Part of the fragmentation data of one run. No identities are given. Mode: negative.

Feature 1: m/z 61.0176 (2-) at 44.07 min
mz: [60.993,61.018]
i: [9,1000]

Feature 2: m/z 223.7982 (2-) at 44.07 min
mz: [58.029,123.902,125.900,126.056,223.798]
i: [26,1000,824,83,248]

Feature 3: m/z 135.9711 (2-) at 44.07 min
mz: [50.475,52.296,59.474,75.168,80.965,85.669,105.960,113.047,122.584,135.971,152.085]
i: [9,9,11,12,79,12,24,12,14,1000,13]

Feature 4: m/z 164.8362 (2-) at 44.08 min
mz: [53.387,54.039,65.174,68.669,70.260,76.798,77.468,81.588,89.060,89.971,121.030,149.010,164.836,179.180]
i: [12,13,12,15,13,13,13,16,16,11,28,22,1000,15]

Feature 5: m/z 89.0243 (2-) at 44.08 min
mz: [51.596,54.202,56.221,59.013,68.558,76.949,87.377,89.024,109.313]
i: [43,39,39,68,41,48,46,1000,45]

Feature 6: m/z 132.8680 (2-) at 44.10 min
mz: [115.004,132.868]
i: [12,1000]

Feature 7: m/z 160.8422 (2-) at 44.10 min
mz: [59.013,74.217,100.534,116.918,125.900,137.133,145.891,151.446,153.294,160.842]
i: [7,5,6,22,6,6,31,6,5,1000]

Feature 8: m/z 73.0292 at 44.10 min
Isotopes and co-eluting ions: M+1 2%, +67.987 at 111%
mz: [72.959,72.993,73.029]
i: [7,10,1000]

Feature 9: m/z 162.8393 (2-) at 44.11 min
mz: [55.829,81.678,83.381,88.033,91.632,91.634,93.844,99.870,100.431,103.369,105.073,110.555,112.035,113.338,116.931,119.050,120.200,147.893,162.839]
i: [7,5,5,5,12,7,6,6,6,5,5,5,7,5,5,27,5,10,1000]

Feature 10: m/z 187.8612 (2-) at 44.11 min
mz: [61.988,141.868,159.879,187.861]
i: [149,1000,280,46]

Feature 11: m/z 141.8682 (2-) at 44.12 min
mz: [51.324,54.488,55.470,58.220,58.523,58.783,58.968,59.013,60.017,66.020,66.601,70.029,78.846,79.032,84.065,84.971,94.056,99.926,103.598,104.465,109.934,125.833,141.868,159.879]
i: [24,22,23,28,21,26,24,155,189,24,25,27,26,25,25,26,28,134,25,33,64,31,1000,359]

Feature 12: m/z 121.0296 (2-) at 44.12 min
mz: [51.521,52.256,52.428,61.806,63.491,66.922,68.577,78.967,85.838,88.100,88.559,91.632,93.034,101.130,101.610,104.499,110.029,116.261,121.030,137.228]
i: [13,16,14,15,16,14,14,35,16,16,14,25,58,16,15,15,14,20,1000,16]

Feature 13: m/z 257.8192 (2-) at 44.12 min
mz: [219.846,221.843]
i: [441,1000]

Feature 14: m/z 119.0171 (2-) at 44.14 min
mz: [60.975,76.970,94.981,101.006,117.001,119.017,137.028]
i: [34,384,131,43,25,1000,27]

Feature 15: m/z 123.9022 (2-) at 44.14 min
mz: [91.632,91.634,123.902]
i: [7,8,1000]

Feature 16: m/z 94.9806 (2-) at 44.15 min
mz: [76.970,94.981]
i: [1000,507]

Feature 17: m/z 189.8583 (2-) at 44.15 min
mz: [61.988,143.865,161.876,189.858]
i: [183,1000,304,34]

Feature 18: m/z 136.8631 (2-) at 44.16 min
mz: [50.339,53.010,55.327,59.013,65.998,76.957,76.970,91.634,92.977,93.035,94.981,95.050,98.800,103.757,114.272,136.863,139.163,149.470]
i: [6,5,6,68,6,6,9,11,99,25,47,12,7,6,6,1000,6,7]

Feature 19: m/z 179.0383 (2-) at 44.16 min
mz: [50.784,52.699,53.101,56.981,63.062,64.233,83.464,90.933,91.141,94.694,95.076,105.159,109.044,125.086,125.768,135.045,138.131,140.365,166.405,167.959,198.816]
i: [142,156,155,150,163,169,193,174,169,151,163,168,165,174,183,1000,204,175,233,228,209]

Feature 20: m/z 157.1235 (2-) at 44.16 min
mz: [57.975,59.013,59.624,65.879,68.104,71.160,71.322,86.719,91.634,97.066,98.066,112.923,113.061,113.097,115.449,128.411,139.077,141.891,150.221,153.854,157.124,163.786,169.684,171.810]
i: [38,32,13,14,18,17,15,16,23,23,14,267,26,70,16,16,84,38,16,18,1000,16,19,18]

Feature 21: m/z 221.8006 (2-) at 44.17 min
mz: [123.902,221.801]
i: [1000,171]

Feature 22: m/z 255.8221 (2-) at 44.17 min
mz: [219.846]
i: [1000]

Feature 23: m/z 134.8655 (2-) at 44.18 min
mz: [134.866,135.045,135.050]
i: [1000,19,8]

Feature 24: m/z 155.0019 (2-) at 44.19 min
mz: [51.123,59.013,62.166,68.258,91.632,113.061,124.018,129.939,139.893,142.274]
i: [403,1000,422,472,580,867,476,446,998,520]

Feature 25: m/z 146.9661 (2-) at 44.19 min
mz: [61.988]
i: [1000]

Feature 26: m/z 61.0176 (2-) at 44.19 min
mz: [60.993,61.018]
i: [6,1000]

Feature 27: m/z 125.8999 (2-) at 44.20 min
mz: [125.900,133.887]
i: [1000,5]

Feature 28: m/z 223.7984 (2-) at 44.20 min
mz: [58.029,91.632,123.902,125.900,126.056,223.799]
i: [25,21,1000,765,83,300]

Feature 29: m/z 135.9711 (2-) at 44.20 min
mz: [53.464,56.398,58.971,62.878,63.353,79.957,80.850,80.965,93.307,104.676,109.942,118.431,135.971,140.657]
i: [9,9,10,10,10,14,13,93,11,10,14,12,1000,11]

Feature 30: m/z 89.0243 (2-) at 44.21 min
mz: [54.417,57.734,66.429,73.868,79.559,85.806,87.107,89.024,96.569,97.483,100.662,105.425]
i: [35,35,44,42,43,44,40,1000,43,42,44,50]

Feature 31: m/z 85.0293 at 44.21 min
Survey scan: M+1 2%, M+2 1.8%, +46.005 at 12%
mz: [53.361,53.395,56.380,60.306,61.205,75.581,85.029]
i: [57,67,57,62,66,75,1000]

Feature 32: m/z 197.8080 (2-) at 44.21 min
mz: [57.479,59.833,69.897,92.757,104.796,131.233,140.214,160.842,162.839,179.984,197.808,218.160]
i: [22,24,22,24,20,23,24,405,1000,108,658,25]

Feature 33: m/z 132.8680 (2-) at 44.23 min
mz: [115.004,132.868]
i: [6,1000]

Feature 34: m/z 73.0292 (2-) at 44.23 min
mz: [50.586,51.551,53.968,55.443,56.676,58.766,65.792,66.362,66.887,68.184,73.029,76.747,85.964,89.246]
i: [6,6,6,7,6,7,8,7,7,8,1000,8,8,9]

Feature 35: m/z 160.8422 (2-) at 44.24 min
mz: [54.076,55.430,67.353,67.434,67.716,69.026,69.727,73.159,76.301,78.211,80.734,85.722,91.102,91.632,145.891,160.842]
i: [6,7,5,6,6,6,5,6,8,6,6,7,6,8,39,1000]

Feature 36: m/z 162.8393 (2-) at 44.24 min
mz: [50.000,50.205,50.580,50.977,51.328,52.624,54.091,56.634,57.050,61.988,63.144,63.969,65.750,70.646,71.424,81.036,82.484,89.349,90.007,92.473,96.814,108.592,119.050,135.583,147.893,162.839,164.860]
i: [5,5,6,5,6,5,5,5,5,9,6,6,6,7,6,6,6,7,6,6,7,7,24,7,16,1000,7]

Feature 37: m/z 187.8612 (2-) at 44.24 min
mz: [61.988,141.868,159.879,187.861]
i: [153,1000,272,43]

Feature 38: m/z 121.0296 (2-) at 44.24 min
mz: [71.502,78.967,80.725,88.493,93.034,96.978,107.166,111.177,118.974,121.030,138.744]
i: [12,73,13,13,27,21,15,16,13,1000,13]

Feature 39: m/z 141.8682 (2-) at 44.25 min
mz: [52.058,54.996,59.013,60.017,60.913,68.935,74.438,75.348,81.641,91.143,94.410,99.926,109.934,111.965,119.432,124.684,125.475,141.868,159.879]
i: [28,31,307,216,34,34,32,35,35,46,29,209,162,37,36,35,34,1000,339]

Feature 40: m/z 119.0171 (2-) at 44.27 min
mz: [60.975,61.988,76.970,94.981,101.006,117.001,119.017,137.028]
i: [23,13,372,122,50,22,1000,23]

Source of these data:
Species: Mus musculus
Instrument: Thermo Exactive Plus Orbitrap
Run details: material: bone marrow-derived macrophages; method: HILIC, negative mode; treatment: LPS; genotype: wild type; time: 9 h; chromatography: HILIC; XBridge BEH Amide (150 x 2.1mm, 2.5um)
Data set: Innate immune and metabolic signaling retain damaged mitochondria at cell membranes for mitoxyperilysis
